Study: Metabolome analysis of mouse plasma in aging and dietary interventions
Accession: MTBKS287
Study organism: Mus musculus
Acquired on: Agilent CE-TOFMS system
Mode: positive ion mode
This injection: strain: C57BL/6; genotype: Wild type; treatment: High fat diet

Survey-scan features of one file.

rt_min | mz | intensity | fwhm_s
2.38 | 107.072 | 3.8e3 | 45
2.38 | 64.016 | 2.6e3 | 8
2.39 | 66.860 | 3.4e3 | 9
2.42 | 129.033 | 1.1e4 | 14
2.43 | 66.160 | 1.3e4 | 7
2.45 | 68.076 | 2.7e3 | 10
2.45 | 64.975 | 2.5e3 | 4
2.47 | 116.986 | 4.1e3 | 9
2.48 | 66.230 | 7.8e3 | 7
2.48 | 165.021 | 2.8e3 | 25
2.49 | 65.921 | 1.0e4 | 7
2.49 | 162.995 | 3.5e3 | 7
2.49 | 385.297 | 2.4e3 | 5
2.50 | 66.181 | 1.3e4 | 9
2.52 | 297.238 | 2.7e3 | 7
2.53 | 129.032 | 1.1e4 | 33
2.53 | 68.021 | 4.2e3 | 5
2.54 | 65.991 | 9.0e3 | 6
2.54 | 66.592 | 4.6e3 | 6
2.55 | 68.017 | 3.8e3 | 13
2.56 | 66.196 | 1.2e4 | 5
2.56 | 93.053 | 5.3e3 | 21
2.56 | 84.962 | 2.6e3 | 203
2.57 | 68.997 | 5.5e3 | 125
2.57 | 311.254 | 4.6e3 | 36
2.58 | 311.260 | 4.2e3 | 7
2.58 | 162.995 | 3.5e3 | 10
2.58 | 135.028 | 3.4e3 | 110
2.58 | 64.020 | 2.6e3 | 19
2.59 | 66.418 | 5.9e3 | 5
2.59 | 101.012 | 2.3e3 | 10
2.60 | 164.991 | 2.8e3 | 25
2.62 | 116.997 | 4.3e3 | 7
2.62 | 487.362 | 2.9e3 | 13
2.63 | 68.076 | 2.5e3 | 5
2.65 | 66.160 | 1.3e4 | 8
2.65 | 87.080 | 2.6e3 | 8
2.66 | 65.836 | 1.1e4 | 9
2.66 | 66.028 | 8.8e3 | 4
2.66 | 413.330 | 3.2e3 | 7
2.67 | 66.907 | 3.5e3 | 7
2.67 | 183.210 | 2.4e3 | 14
2.68 | 67.370 | 2.4e3 | 13
2.69 | 67.021 | 3.2e3 | 5
2.70 | 267.234 | 2.3e3 | 6
2.72 | 65.696 | 1.6e4 | 3
2.72 | 66.160 | 1.2e4 | 5
2.72 | 55.037 | 1.1e4 | 7
2.73 | 311.260 | 4.0e3 | 9
2.74 | 101.016 | 2.5e3 | 5
2.76 | 311.254 | 4.2e3 | 4
2.76 | 182.032 | 2.7e3 | 5
2.77 | 116.986 | 4.1e3 | 8
2.78 | 64.017 | 2.8e3 | 23
2.79 | 66.024 | 8.5e3 | 7
2.79 | 93.053 | 5.4e3 | 21
2.80 | 107.069 | 3.9e3 | 5
2.80 | 66.983 | 3.1e3 | 10
2.83 | 67.166 | 3.4e3 | 8
2.85 | 55.037 | 1.0e4 | 9
2.85 | 182.038 | 2.6e3 | 20
2.85 | 165.006 | 2.6e3 | 5
2.87 | 183.215 | 2.3e3 | 11
2.88 | 65.930 | 9.4e3 | 6
2.88 | 66.024 | 8.4e3 | 5
2.90 | 311.254 | 4.8e3 | 60
2.92 | 223.102 | 2.3e3 | 6
2.93 | 487.357 | 2.5e3 | 8
2.93 | 87.080 | 2.4e3 | 26
2.96 | 385.297 | 2.4e3 | 10
2.97 | 68.020 | 3.7e3 | 5
2.98 | 66.286 | 7.1e3 | 7
2.99 | 152.047 | 3.5e3 | 312
2.99 | 66.940 | 3.2e3 | 4
3.00 | 165.013 | 2.6e3 | 3
3.02 | 65.968 | 8.9e3 | 9
3.02 | 182.032 | 2.7e3 | 11
3.03 | 83.149 | 2.6e3 | 29
3.04 | 67.256 | 2.9e3 | 3
3.07 | 97.172 | 5.5e3 | 75
3.08 | 68.017 | 4.1e3 | 6
3.08 | 84.076 | 2.4e3 | 131
3.10 | 487.359 | 2.8e3 | 18
3.12 | 66.638 | 4.8e3 | 3
3.13 | 68.997 | 5.2e3 | 20
3.13 | 66.549 | 4.8e3 | 6
3.13 | 101.009 | 2.6e3 | 7
3.14 | 93.090 | 5.3e3 | 33
3.14 | 67.223 | 2.8e3 | 4
3.15 | 116.997 | 4.3e3 | 7
3.16 | 68.023 | 3.7e3 | 7
3.16 | 223.107 | 2.3e3 | 20
3.17 | 66.785 | 3.8e3 | 6
3.17 | 182.037 | 2.9e3 | 8
3.18 | 487.365 | 2.9e3 | 8
3.20 | 66.352 | 6.1e3 | 5
3.22 | 64.016 | 2.8e3 | 8
3.25 | 165.063 | 7.3e3 | 365
3.25 | 116.986 | 4.1e3 | 5
3.26 | 165.013 | 2.7e3 | 11
